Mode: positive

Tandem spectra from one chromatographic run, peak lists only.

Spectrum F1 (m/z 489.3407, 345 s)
Big peaks at m/z 489.3422,437.1870,419.1780.
Mid-size peaks at m/z 460.2017,443.1928,442.1985,401.1622,277.0043,258.9936,240.9787.

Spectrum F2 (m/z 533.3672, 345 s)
Big peaks at m/z 533.3687.
Mid-size peaks at m/z 531.3633,531.2508.
Small peaks at m/z 496.3431,483.0263,422.1500,283.1711,279.2530,277.1517,277.1034.

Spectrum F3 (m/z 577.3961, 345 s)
Big peaks at m/z 577.3912,575.2870.
Mid-size peaks at m/z 566.0456,554.2846,495.2076,443.2426,437.2645,245.1341,199.1428,127.0750.

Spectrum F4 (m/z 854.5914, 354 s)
Big peaks at m/z 854.5881,829.3839.
Mid-size peaks at m/z 768.0347,702.2031,622.0663,536.2865,483.1753,371.1618,337.2818,123.0436.

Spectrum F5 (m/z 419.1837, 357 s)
Big peaks at m/z 419.1878.
Mid-size peaks at m/z 417.1844,409.7242,396.0419,387.2174,383.1157,316.2179,277.0035,241.0518,149.1141.

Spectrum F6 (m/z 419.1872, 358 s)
Big peaks at m/z 417.2867,417.2617,415.1845,401.1725,394.0576,384.0851,367.6922,335.0154,200.1208,147.0167.

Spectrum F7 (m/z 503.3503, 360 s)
Big peaks at m/z 503.3576,457.2165,456.2042,451.2058,434.2044,433.1942,415.1844.
Mid-size peaks at m/z 458.2025,435.1956,258.9951.

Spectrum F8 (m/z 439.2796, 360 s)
Big peaks at m/z 439.2763,433.1941,385.1711.
Mid-size peaks at m/z 436.7607,398.2018,380.1386,304.9495,133.0844,103.0780,85.1023.

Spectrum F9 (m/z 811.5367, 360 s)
Big peaks at m/z 811.5419.
Mid-size peaks at m/z 809.3472,752.9266,729.1442,539.1981,386.1799,383.0953,321.7503,314.2812,231.1210.

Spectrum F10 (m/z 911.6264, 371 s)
Big peaks at m/z 911.6319.
Mid-size peaks at m/z 909.6238,658.0421,637.6510,505.1197,465.2201,413.2247,385.1857,322.0543.
Small peaks at m/z 669.3659.

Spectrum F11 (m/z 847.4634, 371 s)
Big peaks at m/z 847.4715,685.4113.
Mid-size peaks at m/z 840.1702,771.7155,591.2481,507.1937,389.2424,200.0655,180.9265,104.1086.

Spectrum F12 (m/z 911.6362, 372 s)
Big peaks at m/z 911.6331.
Mid-size peaks at m/z 909.4922,641.7217,397.1989.
Small peaks at m/z 847.3459,752.1002,615.1567,359.9167,351.0584,284.1917.

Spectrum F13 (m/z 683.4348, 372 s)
Big peaks at m/z 683.4340.
Mid-size peaks at m/z 681.3896,480.2375,397.1067,347.1553,305.1258,214.1279,184.0730,137.0557,133.0862.

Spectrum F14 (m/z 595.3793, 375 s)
Big peaks at m/z 595.3858.
Mid-size peaks at m/z 469.2448,199.9235,157.1637,89.0582.
Small peaks at m/z 509.2716,259.1151,234.8055,184.0757,127.0320.

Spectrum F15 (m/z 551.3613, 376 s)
Big peaks at m/z 551.3540.
Mid-size peaks at m/z 548.3546.
Small peaks at m/z 549.2942,487.5514,456.5337,445.3007,291.2072,287.1467,186.1321,99.0818.

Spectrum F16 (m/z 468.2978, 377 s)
Big peaks at m/z 468.2975.
Mid-size peaks at m/z 466.2886,465.7922,465.2924,411.3166,403.1824,388.9848,325.0643,237.0067,133.0847.

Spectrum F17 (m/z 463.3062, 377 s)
Big peaks at m/z 463.3026.
Mid-size peaks at m/z 443.7671,435.7493,277.0924,259.0852,228.0612,214.1389,201.1595,188.0666,173.0953.

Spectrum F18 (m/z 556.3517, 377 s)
Big peaks at m/z 556.3497.
Mid-size peaks at m/z 554.3762,553.3528,553.2577,545.3820,500.3461,479.3983,199.1253,107.0715,89.0599.

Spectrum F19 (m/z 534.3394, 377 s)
Big peaks at m/z 534.3391.
Mid-size peaks at m/z 532.3482,531.8275,531.3494,523.8591,221.1376,177.1104,133.0863,89.0609.
Small peaks at m/z 457.3570.

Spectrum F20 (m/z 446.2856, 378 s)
Big peaks at m/z 446.2852.
Mid-size peaks at m/z 443.7746,404.8382,369.2982,206.8305,193.1305,163.0236,141.1398,118.9925,108.0849.

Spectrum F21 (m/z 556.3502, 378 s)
Big peaks at m/z 556.3517.
Mid-size peaks at m/z 554.3622,553.3324,553.2592,427.1968,377.2258,210.1170,188.1001,133.0867,89.0583.

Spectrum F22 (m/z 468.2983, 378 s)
Big peaks at m/z 468.3012.
Mid-size peaks at m/z 466.3088,465.7933,465.2884,315.2136,221.1375,199.1264,99.1182,89.0642,85.1012.

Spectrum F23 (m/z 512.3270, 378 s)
Big peaks at m/z 512.3228.
Mid-size peaks at m/z 509.8217,509.3140,89.0604.
Small peaks at m/z 501.3387,435.3639,417.2335,327.2097,177.1123,155.0984.

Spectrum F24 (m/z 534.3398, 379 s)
Big peaks at m/z 534.3366.
Mid-size peaks at m/z 532.3364,531.8362,531.3590,531.3210,188.1040,177.1187,169.1989,89.0582.
Small peaks at m/z 232.1372.

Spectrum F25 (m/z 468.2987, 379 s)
Big peaks at m/z 468.2980.
Mid-size peaks at m/z 466.2927,465.2925,177.1136,133.0879,89.0595.
Small peaks at m/z 465.7920,403.1809,210.1134,178.1179.

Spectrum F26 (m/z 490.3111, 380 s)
Big peaks at m/z 490.3145.
Mid-size peaks at m/z 487.3072,413.3278,133.0829,89.0616.
Small peaks at m/z 488.3113,487.8275,239.1229,207.1744,102.0683.

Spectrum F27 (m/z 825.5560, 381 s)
Big peaks at m/z 825.5549.
Small peaks at m/z 823.4072,822.5995,821.5983,708.9709,184.0706.

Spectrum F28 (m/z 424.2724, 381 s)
Big peaks at m/z 424.2723.
Mid-size peaks at m/z 421.7646,133.0844.
Small peaks at m/z 422.2595,419.1483,340.2191,227.1740,177.1128,124.0824,89.0572.

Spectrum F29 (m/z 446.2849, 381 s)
Big peaks at m/z 446.2857.
Mid-size peaks at m/z 133.0855,89.0605.
Small peaks at m/z 444.3293,443.7640,443.2768,427.3608,199.1277,188.1014,97.1025.

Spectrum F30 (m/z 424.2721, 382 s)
Big peaks at m/z 424.2729.
Mid-size peaks at m/z 421.7655,177.1131,89.0581,80.0575.
Small peaks at m/z 347.3198,239.1520,221.1423,133.0840,102.0715.
